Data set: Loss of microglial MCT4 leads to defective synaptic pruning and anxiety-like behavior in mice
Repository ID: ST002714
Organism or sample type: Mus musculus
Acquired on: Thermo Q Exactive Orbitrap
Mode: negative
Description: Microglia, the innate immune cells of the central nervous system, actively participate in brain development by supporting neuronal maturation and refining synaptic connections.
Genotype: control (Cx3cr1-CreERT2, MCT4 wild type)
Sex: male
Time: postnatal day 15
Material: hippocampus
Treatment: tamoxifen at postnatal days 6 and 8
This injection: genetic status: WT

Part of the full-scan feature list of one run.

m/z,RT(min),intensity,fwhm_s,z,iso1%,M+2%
176.935,0.56,4.8e6,2,-,-,-
292.923,0.56,2.4e6,2,-,-,-
323.028,0.56,1.2e6,2,1,13,-
110.984,0.56,7.6e5,2,-,-,-
89.022,0.56,5.8e5,1,-,-,-
326.988,0.56,5.0e5,2,-,-,-
196.894,0.56,5.0e5,2,-,-,-
421.005,0.56,5.0e5,2,1,11,-
390.900,0.56,4.8e5,1,-,-,-
180.520,0.56,3.2e5,2,-,-,-
216.927,0.56,2.5e5,2,-,-,-
640.970,0.56,2.2e5,2,-,-,-
314.905,0.56,2.2e5,2,-,-,-
454.976,0.56,2.1e5,1,-,-,-
171.005,0.56,2.0e5,2,-,-,-
412.882,0.56,1.8e5,1,-,-,-
208.961,0.56,1.5e5,2,-,-,-
196.950,0.56,1.5e5,2,-,-,-
154.974,0.56,1.3e5,3,-,-,-
364.944,0.56,1.2e5,1,-,-,-
420.021,0.56,1.2e5,1,-,-,-
96.968,0.56,4.5e7,2,1,0,1
347.039,0.56,1.2e7,2,1,11,2
194.945,0.56,9.7e6,2,-,-,-
445.016,0.56,4.1e6,2,1,12,2
362.050,0.56,2.5e6,2,1,9,2
173.015,0.56,1.8e6,2,-,-,-
542.993,0.56,7.3e5,2,1,14,-
695.086,0.56,4.0e5,2,1,22,-
267.073,0.56,3.4e5,2,1,13,-
460.027,0.56,3.3e5,2,1,13,-
158.924,0.56,3.0e5,2,-,-,-
192.022,0.56,2.3e5,3,-,-,-
173.517,0.56,1.8e5,2,-,-,-
266.004,0.56,1.5e5,3,-,-,-
710.097,0.56,1.5e5,1,-,-,-
480.076,0.56,1.4e5,2,-,-,-
558.004,0.56,1.1e5,1,-,-,-
146.044,0.57,9.0e7,2,1,6,1
132.029,0.57,3.4e7,2,1,4,1
244.022,0.57,3.0e6,2,1,5,-
102.054,0.57,2.0e6,2,1,8,-
230.006,0.57,1.2e6,2,1,4,-
88.039,0.57,1.1e6,2,1,3,-
116.927,0.57,8.9e5,13,-,-,-
273.038,0.57,7.2e5,2,1,7,-
445.051,0.57,5.3e5,2,1,12,-
147.042,0.57,3.3e5,2,-,-,-
406.075,0.57,3.0e5,2,1,21,-
87.007,0.57,2.9e5,1,-,-,-
494.092,0.57,2.4e5,2,1,23,-
333.059,0.57,1.3e5,2,-,-,-
160.060,0.57,1.2e5,3,-,-,-
128.034,0.57,1.1e7,3,1,5,-
134.893,0.57,5.4e6,3,-,-,-
135.028,0.57,2.0e6,2,1,7,-
308.098,0.57,1.9e6,2,1,9,2
136.890,0.57,1.7e6,3,-,-,-
132.945,0.57,1.2e6,2,-,-,-
135.893,0.57,5.6e5,3,-,-,-
129.018,0.57,3.6e5,2,-,-,-
425.080,0.57,3.1e5,3,1,22,-
119.033,0.57,2.6e5,2,-,-,-
245.043,0.57,2.6e5,2,-,-,-
132.899,0.57,2.4e5,3,-,-,-
137.890,0.57,2.0e5,3,-,-,-
209.029,0.57,1.8e5,2,-,-,-
475.988,0.57,1.8e5,1,-,-,-
165.039,0.57,1.6e5,2,-,-,-
187.000,0.57,1.5e5,3,-,-,-
274.104,0.57,1.3e5,2,-,-,-
211.000,0.57,1.3e5,3,-,-,-
152.001,0.57,1.2e5,3,-,-,-
175.024,0.58,6.8e6,2,1,6,1
124.990,0.58,1.8e6,2,1,2,3
237.988,0.58,1.3e6,2,-,-,-
294.029,0.58,3.2e5,2,1,12,-
488.058,0.58,2.2e5,2,-,-,-
287.064,0.58,2.2e5,2,1,15,-
145.013,0.58,2.0e5,2,-,-,-
335.965,0.58,1.8e5,2,-,-,-
187.041,0.58,1.6e5,2,-,-,-
378.012,0.58,1.4e5,2,-,-,-
519.031,0.58,1.3e5,2,-,-,-
241.059,0.58,1.2e5,3,-,-,-
142.997,0.58,1.2e5,2,-,-,-
89.023,0.58,9.6e7,1,1,3,1
306.076,0.58,9.8e6,2,1,10,4
140.010,0.58,7.2e6,3,-,-,-
404.053,0.58,6.5e5,2,1,13,-
218.035,0.58,3.7e5,2,-,-,-
281.030,0.58,2.8e5,2,-,-,-
329.111,0.58,1.7e5,2,-,-,-
187.071,0.58,1.5e5,2,-,-,-
220.032,0.58,1.3e5,2,-,-,-
427.088,0.58,1.2e5,2,-,-,-
346.055,0.59,5.2e6,2,1,10,2
168.042,0.59,1.5e6,3,1,4,-
242.079,0.59,8.1e5,3,1,8,-
444.032,0.59,6.2e5,2,-,-,-
280.035,0.59,3.6e5,3,1,6,-
487.074,0.59,1.9e5,1,1,14,-
335.079,0.59,1.8e5,2,-,-,-
323.077,0.59,1.8e5,3,-,-,-
272.089,0.59,1.8e5,3,-,-,-
447.095,0.59,1.4e5,2,-,-,-
89.023,0.60,4.7e7,1,-,-,-
103.038,0.60,6.7e5,2,1,3,-
166.017,0.60,3.3e5,2,1,14,-
228.063,0.60,2.9e5,4,1,7,-
199.037,0.60,1.6e5,3,-,-,-
653.139,0.60,1.5e5,1,-,-,-
89.023,0.61,2.1e7,1,-,-,-
96.968,0.61,1.1e7,3,-,-,-
586.095,0.61,1.6e5,1,-,-,-
83.023,0.62,6.1e5,13,-,-,-
73.028,0.62,1.2e5,3,-,-,-
189.003,0.63,1.4e6,2,1,6,-
117.018,0.63,7.8e5,2,-,-,-
379.015,0.63,5.7e5,1,-,-,-
71.012,0.63,5.2e5,3,-,-,-
217.002,0.63,3.8e5,2,-,-,-
288.929,0.63,2.8e5,2,-,-,-
141.016,0.63,1.9e5,2,-,-,-
286.981,0.63,1.8e5,1,-,-,-
202.986,0.63,1.7e5,2,-,-,-
174.991,0.63,1.6e5,1,-,-,-
221.059,0.63,4.7e5,1,-,-,-
161.008,0.63,4.2e5,2,-,-,-
117.054,0.63,1.6e5,2,-,-,-
277.032,0.63,1.5e5,1,-,-,-
99.007,0.63,1.2e5,2,-,-,-
181.028,0.63,1.2e5,1,-,-,-
179.055,0.64,1.0e7,2,1,6,1
74.023,0.64,1.4e6,1,-,-,-
225.061,0.64,1.3e6,2,1,7,-
271.004,0.64,6.6e5,2,-,-,-
161.044,0.64,4.9e5,2,1,7,-
131.045,0.64,4.8e5,2,-,-,-
221.983,0.64,4.6e5,2,-,-,-
214.048,0.64,2.9e5,2,-,-,-
215.032,0.64,2.8e5,2,-,-,-
124.013,0.64,1.9e5,3,-,-,-
346.998,0.64,1.2e5,2,-,-,-
103.002,0.64,1.2e5,2,-,-,-
249.021,0.64,9.6e6,2,1,4,8
126.002,0.64,9.2e6,2,1,2,1
102.054,0.64,4.9e6,2,1,4,-
239.077,0.64,4.6e6,2,1,8,1
125.009,0.64,4.5e6,2,-,-,-
104.034,0.64,3.9e6,2,1,3,-
499.051,0.64,2.9e6,2,1,11,18
79.956,0.64,2.2e6,1,-,-,-
125.005,0.64,1.6e6,2,-,-,-
124.002,0.64,1.6e6,1,-,-,-
124.010,0.64,1.3e6,2,1,12,91
624.065,0.64,1.2e6,2,1,17,-
123.999,0.64,5.3e5,2,-,-,-
123.998,0.64,3.7e5,1,-,-,-
472.013,0.64,3.2e5,2,-,-,-
106.979,0.64,2.2e5,2,-,-,-
146.058,0.64,2.0e5,2,-,-,-
597.028,0.64,1.8e5,1,-,-,-
282.119,0.64,1.7e5,1,-,-,-
521.032,0.64,1.3e5,2,-,-,-
722.042,0.64,1.2e5,1,-,-,-
113.034,0.64,1.2e5,5,-,-,-
284.098,0.64,1.1e5,2,-,-,-
145.060,0.65,3.0e7,2,1,5,1
127.050,0.65,1.9e6,2,1,5,-
74.023,0.65,1.7e6,2,-,-,-
270.076,0.65,7.8e5,2,1,6,4
125.003,0.65,6.4e5,2,-,-,-
124.012,0.65,5.3e5,2,-,-,-
304.070,0.65,5.3e5,2,1,8,6
374.036,0.65,3.4e5,2,-,-,-
325.125,0.65,2.4e5,2,1,13,-
411.983,0.65,1.2e5,2,-,-,-
87.044,0.65,1.1e5,2,-,-,-
88.039,0.65,5.6e6,1,-,-,-
218.103,0.65,2.4e6,1,1,9,-
118.049,0.65,1.7e6,2,1,4,-
124.001,0.65,1.4e6,2,-,-,-
124.010,0.65,9.0e5,2,1,17,-
505.105,0.65,7.7e5,1,-,-,-
630.120,0.65,5.6e5,1,-,-,-
410.127,0.65,2.7e5,1,-,-,-
343.117,0.65,2.2e5,1,-,-,-
131.081,0.65,2.1e5,2,-,-,-
174.087,0.65,1.7e5,2,-,-,-
285.112,0.65,1.6e5,1,-,-,-
220.118,0.65,1.3e5,1,-,-,-
181.071,0.66,3.7e5,2,-,-,-
636.175,0.66,3.4e5,1,1,21,-
364.091,0.66,2.5e5,2,-,-,-
181.049,0.66,2.4e5,1,-,-,-
380.091,0.66,1.9e5,1,-,-,-
151.060,0.66,1.4e5,2,-,-,-
106.039,0.66,1.4e5,4,-,-,-
88.039,0.67,2.6e7,2,1,3,1
